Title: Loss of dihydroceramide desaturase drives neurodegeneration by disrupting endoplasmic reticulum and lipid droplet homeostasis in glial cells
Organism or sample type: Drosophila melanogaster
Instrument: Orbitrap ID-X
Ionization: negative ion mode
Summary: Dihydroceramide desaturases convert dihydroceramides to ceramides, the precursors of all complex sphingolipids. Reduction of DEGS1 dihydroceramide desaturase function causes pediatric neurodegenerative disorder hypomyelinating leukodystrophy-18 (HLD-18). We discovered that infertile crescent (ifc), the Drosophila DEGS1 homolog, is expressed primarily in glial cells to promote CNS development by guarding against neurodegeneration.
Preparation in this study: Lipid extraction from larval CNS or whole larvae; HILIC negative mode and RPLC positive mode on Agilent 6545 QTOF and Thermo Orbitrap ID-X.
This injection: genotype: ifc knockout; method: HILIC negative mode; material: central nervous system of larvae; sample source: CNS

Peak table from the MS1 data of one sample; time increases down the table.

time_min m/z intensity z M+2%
3.93 101.024 6.5e3 - -
3.93 103.004 4.7e3 - -
3.93 158.036 3.3e3 - -
3.93 103.015 2.1e3 - -
3.93 174.956 2.1e3 - -
3.96 142.051 6.4e3 - -
3.96 125.035 6.4e3 - -
3.96 141.030 6.2e3 - -
3.96 181.052 4.3e3 - -
3.96 85.004 3.8e3 - -
3.96 156.041 3.7e3 - -
3.96 91.040 3.2e3 - -
3.96 127.051 2.7e3 - -
3.96 156.056 2.6e3 - -
3.96 100.040 2.5e3 - -
3.96 361.007 2.4e3 - -
3.96 122.025 2.3e3 - -
3.96 242.052 2.3e3 - -
3.96 203.093 2.3e3 - -
3.96 294.179 2.2e3 - -
3.96 215.033 2.1e3 - -
3.99 98.967 4.1e3 - -
3.99 143.108 3.9e3 - -
3.99 171.102 3.5e3 - -
3.99 171.139 3.4e3 - -
3.99 111.056 3.0e3 - -
3.99 123.056 2.9e3 - -
3.99 146.046 2.8e3 - -
3.99 113.024 2.5e3 - -
3.99 162.067 2.5e3 - -
3.99 159.041 2.3e3 - -
3.99 117.056 2.2e3 - -
3.99 190.073 2.2e3 - -
3.99 156.945 1.8e3 - -
3.99 144.045 1.8e3 - -
4.02 95.025 9.3e3 - -
4.02 194.906 7.1e3 - -
4.02 168.050 5.5e3 - -
4.02 94.013 4.4e3 - -
4.02 86.025 2.2e3 - -
4.02 132.868 1.8e3 - -
4.06 173.082 1.0e4 - -
4.06 191.020 9.4e3 - -
4.06 154.947 8.5e3 - -
4.06 167.058 6.8e3 - -
4.06 96.009 6.7e3 - -
4.06 102.056 6.2e3 - -
4.06 179.056 5.4e3 - -
4.06 125.900 5.2e3 - -
4.06 155.046 4.9e3 - -
4.06 110.025 4.5e3 - -
4.06 93.035 3.7e3 - -
4.06 187.097 3.2e3 - -
4.06 215.056 3.1e3 - -
4.06 115.076 3.0e3 - -
4.06 295.808 2.8e3 - -
4.06 184.051 2.4e3 - -
4.06 110.940 2.3e3 - -
4.06 100.040 2.3e3 - -
4.06 196.065 2.2e3 - -
4.06 165.030 1.9e3 - -
4.06 327.309 1.8e3 - -
4.09 157.052 1.4e4 - -
4.09 283.259 1.2e4 - -
4.09 172.958 1.1e4 - -
4.09 117.019 6.1e3 - -
4.09 136.051 5.9e3 - -
4.09 101.061 4.2e3 - -
4.09 144.057 4.0e3 - -
4.09 96.976 3.3e3 - -
4.09 76.969 3.2e3 - -
4.09 136.040 2.8e3 - -
4.09 112.040 2.8e3 - -
4.09 130.929 2.7e3 - -
4.09 96.985 2.6e3 - -
4.09 118.030 2.6e3 - -
4.09 174.017 2.6e3 - -
4.09 96.960 2.3e3 - -
4.09 201.077 2.1e3 - -
4.09 74.991 1.8e3 - -
4.09 107.050 1.8e3 - -
4.12 169.098 8.6e3 - -
4.12 142.051 5.8e3 - -
4.12 336.899 4.9e3 - -
4.12 108.020 4.3e3 - -
4.12 253.087 4.0e3 - -
4.12 137.035 3.8e3 - -
4.12 143.071 3.0e3 - -
4.12 117.046 2.7e3 - -
4.12 151.051 2.7e3 - -
4.12 110.036 2.5e3 - -
4.12 119.035 2.3e3 - -
4.12 127.897 2.3e3 - -
4.12 132.030 2.2e3 - -
4.12 71.014 2.2e3 - -
4.12 298.914 1.8e3 - -
4.15 148.043 1.0e4 1 -
4.15 144.020 2.9e3 - -
4.15 103.015 2.6e3 - -
4.15 134.036 2.5e3 - -
4.15 137.024 2.2e3 - -
4.15 108.045 2.1e3 - -
4.18 132.020 5.5e3 - -
4.18 134.895 5.1e3 - -
4.18 167.021 5.0e3 - -
4.18 181.014 4.3e3 - -
4.18 99.926 3.6e3 - -
4.18 158.036 3.6e3 - -
4.18 245.115 2.8e3 - -
4.18 99.045 2.4e3 - -
4.18 92.033 2.3e3 - -
4.18 164.046 2.2e3 - -
4.21 148.044 1.6e4 1 -
4.21 134.047 1.2e4 - -
4.21 100.986 5.5e3 - -
4.21 168.050 4.6e3 - -
4.21 199.170 4.3e3 - -
4.21 81.046 3.9e3 - -
4.21 171.139 3.7e3 - -
4.21 174.956 3.4e3 - -
4.21 82.041 2.1e3 - -
4.24 74.025 2.3e4 - -
4.24 147.030 1.9e4 1 -
4.24 90.010 1.8e4 - -
4.24 92.025 1.4e4 - -
4.24 133.041 5.8e3 - -
4.24 155.046 4.1e3 - -
4.24 111.056 3.8e3 - -
4.24 85.004 3.7e3 - -
4.24 154.087 3.4e3 - -
4.24 159.066 2.9e3 - -
4.24 132.030 2.7e3 - -
4.24 185.082 2.6e3 - -
4.24 158.047 2.6e3 - -
4.24 94.030 2.6e3 - -
4.24 209.030 2.5e3 - -
4.24 104.025 2.2e3 - -
4.27 135.045 4.3e3 - -
4.27 111.009 2.6e3 - -
4.27 100.040 2.4e3 - -
4.30 195.049 1.2e4 - -
4.30 114.056 6.0e3 - -
4.30 125.899 5.6e3 - -
4.30 199.001 3.7e3 - -
4.30 122.036 3.4e3 - -
4.30 159.066 2.6e3 - -
4.30 144.975 2.5e3 - -
4.30 299.025 2.4e3 - -
4.30 212.835 2.3e3 - -
4.30 237.092 2.2e3 - -
4.30 87.003 1.9e3 - -
4.33 242.078 1.6e4 - -
4.33 172.958 1.0e4 - -
4.33 175.025 7.9e3 - -
4.33 109.041 5.2e3 - -
4.33 168.050 4.9e3 - -
4.33 170.997 4.3e3 - -
4.33 162.031 3.8e3 - -
4.33 165.030 3.0e3 - -
4.33 101.061 3.0e3 - -
4.33 156.057 2.4e3 - -
4.33 235.072 2.3e3 - -
4.33 151.051 2.3e3 - -
4.33 129.038 2.1e3 - -
4.33 166.975 2.1e3 - -
4.33 160.051 2.0e3 - -
4.33 173.045 1.9e3 - -
4.37 235.954 6.6e3 - -
4.37 103.004 6.5e3 - -
4.37 142.041 4.2e3 - -
4.37 144.057 4.0e3 - -
4.37 144.020 3.3e3 - -
4.37 133.052 2.1e3 - -
4.37 86.025 2.0e3 - -
4.37 149.035 1.8e3 - -
4.40 99.019 7.1e3 - -
4.40 174.017 6.4e3 - -
4.40 99.926 5.0e3 - -
4.40 155.046 4.7e3 - -
4.40 112.004 3.3e3 - -
4.40 187.097 3.1e3 - -
4.40 280.132 2.4e3 - -
4.40 145.041 1.9e3 - -
4.43 203.079 1.6e4 - -
4.43 83.024 1.0e4 - -
4.43 92.022 5.8e3 - -
4.43 225.064 4.7e3 - -
4.43 171.102 3.7e3 - -
4.43 139.051 3.5e3 - -
4.43 99.009 2.8e3 - -
4.43 142.066 2.7e3 - -
4.43 414.171 2.3e3 - -
4.43 173.046 2.1e3 - -
4.46 141.020 1.4e4 - -
4.46 157.052 1.3e4 - -
4.46 132.929 8.6e3 - -
4.46 159.031 7.8e3 - -
4.46 132.020 5.7e3 - -
4.46 125.035 5.2e3 - -
4.46 96.009 5.1e3 - -
